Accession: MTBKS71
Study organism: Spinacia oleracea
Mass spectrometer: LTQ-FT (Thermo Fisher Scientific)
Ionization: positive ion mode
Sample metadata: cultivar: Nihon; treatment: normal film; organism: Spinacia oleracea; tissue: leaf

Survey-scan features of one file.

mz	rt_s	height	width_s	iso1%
764.532	2373	1.4e4	95	-
394.913	2373	1.3e4	16	-
425.289	2373	1.2e4	13	-
460.730	2373	1.1e4	14	-
1382.142	2373	1.1e4	18	-
541.616	2373	9.5e3	29	-
368.585	2373	8.3e3	14	-
502.615	2375	1.2e4	16	-
350.117	2377	2.4e4	57	-
551.854	2380	8.8e3	27	-
502.575	2380	8.5e3	14	-
757.559	2382	1.4e4	342	-
394.899	2382	1.0e4	13	-
691.049	2382	9.9e3	7	-
614.269	2382	9.6e3	7	-
425.274	2382	8.9e3	11	-
502.598	2382	8.7e3	13	-
253.086	2382	7.7e3	21	-
236.184	2384	2.5e4	38	-
308.001	2384	1.9e4	45	-
1102.322	2384	1.7e4	13	-
691.068	2384	1.6e4	10	-
614.281	2384	1.5e4	8	-
552.856	2384	1.2e4	11	-
789.787	2384	1.2e4	6	-
1382.082	2384	1.1e4	9	-
1105.680	2384	8.9e3	6	-
552.847	2384	7.7e3	18	-
1469.428	2385	2.1e4	14	209
172.778	2385	9.0e3	13	-
1126.603	2387	2.7e4	13	58
552.884	2387	1.8e4	7	-
259.162	2387	1.7e4	7	17
502.621	2387	1.2e4	24	-
394.920	2387	1.2e4	6	-
1035.644	2387	1.1e4	9	-
239.146	2387	9.7e3	6	-
995.613	2388	2.8e4	9	47
691.088	2390	2.1e4	17	-
614.302	2390	2.1e4	13	-
955.582	2390	2.0e4	9	56
552.869	2390	1.8e4	13	-
1382.132	2390	1.4e4	14	-
1105.721	2390	1.4e4	19	-
425.286	2390	1.4e4	14	-
394.909	2390	1.3e4	18	-
921.442	2390	1.3e4	23	-
502.609	2390	1.3e4	11	-
460.726	2390	1.2e4	14	-
337.274	2390	1.0e4	11	-
368.585	2390	9.6e3	8	-
1049.061	2390	8.9e3	16	-
621.272	2391	1.7e4	117	-
810.388	2391	1.4e4	265	-
394.904	2393	1.3e4	6	-
509.288	2394	2.2e4	30	-
425.294	2394	1.3e4	19	-
368.590	2394	9.7e3	26	-
470.358	2394	7.8e3	57	-
552.878	2396	1.6e4	15	-
789.814	2398	1.4e4	18	-
394.916	2398	1.1e4	17	-
460.734	2398	1.1e4	15	-
502.616	2398	9.9e3	11	-
614.310	2399	1.9e4	16	-
615.405	2399	1.2e4	26	34
677.373	2399	9.7e3	13	-
493.338	2401	1.8e4	11	-
1263.667	2401	1.2e4	11	84
1137.612	2401	1.0e4	11	117
425.299	2401	9.0e3	9	-
475.327	2401	7.9e3	11	-
691.103	2403	1.6e4	6	-
789.829	2403	1.2e4	6	-
394.920	2403	1.0e4	18	-
921.461	2403	9.7e3	6	-
1105.745	2403	9.0e3	9	-
440.278	2405	1.5e4	13	-
691.116	2409	1.6e4	13	-
921.478	2409	9.1e3	15	-
425.305	2409	8.8e3	15	-
350.117	2411	2.3e4	30	-
614.297	2411	1.4e4	22	-
373.129	2414	1.1e4	11	-
614.307	2418	1.4e4	9	-
1382.140	2418	1.1e4	14	-
789.812	2419	1.2e4	11	-
309.998	2421	1.5e4	11	-
425.276	2423	1.0e4	23	-
1382.091	2423	9.8e3	20	-
691.064	2425	1.7e4	11	-
614.280	2425	1.6e4	14	-
789.788	2425	1.5e4	28	-
552.855	2425	1.4e4	21	-
1105.685	2425	1.1e4	21	-
394.899	2425	1.1e4	11	-
460.713	2425	1.0e4	18	-
502.596	2425	9.8e3	19	-
439.358	2427	1.2e4	26	36
309.998	2428	1.6e4	19	-
